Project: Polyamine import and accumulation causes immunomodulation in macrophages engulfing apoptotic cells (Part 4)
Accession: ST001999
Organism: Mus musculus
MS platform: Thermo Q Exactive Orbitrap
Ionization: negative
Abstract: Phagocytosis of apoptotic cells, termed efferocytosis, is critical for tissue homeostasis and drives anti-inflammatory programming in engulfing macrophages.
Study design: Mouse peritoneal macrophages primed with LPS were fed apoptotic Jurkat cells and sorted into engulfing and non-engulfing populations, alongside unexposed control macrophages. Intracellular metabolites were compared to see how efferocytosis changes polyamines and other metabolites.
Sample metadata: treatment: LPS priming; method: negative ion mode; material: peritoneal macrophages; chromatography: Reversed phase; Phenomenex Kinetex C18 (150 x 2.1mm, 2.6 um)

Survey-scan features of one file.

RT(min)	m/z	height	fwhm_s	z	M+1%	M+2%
0.64	104.952	1.8e6	1	-	-	-
0.64	362.982	1.8e6	1	-	-	-
0.64	198.975	1.7e6	1	-	-	-
0.64	338.937	1.2e6	1	-	-	-
0.64	266.963	9.6e5	1	-	-	-
0.64	282.975	8.9e5	1	-	-	-
0.64	444.984	8.5e5	1	-	-	-
0.64	75.007	7.7e5	1	-	-	-
0.64	348.966	7.5e5	1	-	-	-
0.64	340.934	7.5e5	1	-	-	-
0.64	420.940	6.5e5	1	-	-	-
0.64	258.931	6.4e5	1	-	-	-
0.64	164.956	5.3e5	2	-	-	-
0.64	200.972	5.1e5	1	-	-	-
0.64	324.921	4.9e5	1	-	-	-
0.64	103.951	4.8e5	1	-	-	-
0.64	364.978	4.8e5	1	-	-	-
0.64	184.959	4.7e5	1	-	-	-
0.64	258.913	4.2e5	1	-	-	-
0.64	422.937	3.7e5	1	-	-	-
0.64	406.924	3.2e5	1	-	-	-
0.64	268.960	3.1e5	1	-	-	-
0.64	326.918	3.0e5	1	-	-	-
0.64	74.960	2.8e5	1	-	-	-
0.64	340.917	2.1e5	1	-	-	-
0.64	246.960	1.9e5	2	-	-	-
0.64	252.947	1.7e5	1	-	-	-
0.64	296.926	1.7e5	1	-	-	-
0.64	215.032	3.7e7	2	1	7	33
0.64	237.091	3.5e6	1	1	9	5
0.64	213.016	1.7e6	1	-	-	-
0.64	87.007	1.7e6	2	-	-	-
0.64	177.039	1.4e6	1	-	-	-
0.64	129.018	7.0e5	1	-	-	-
0.64	124.006	5.5e5	2	-	-	-
0.64	282.958	5.3e5	2	-	-	-
0.64	68.013	5.0e5	2	-	-	-
0.64	260.976	5.0e5	2	-	-	-
0.64	403.083	3.0e5	1	-	-	-
0.64	73.028	2.4e5	7	-	-	-
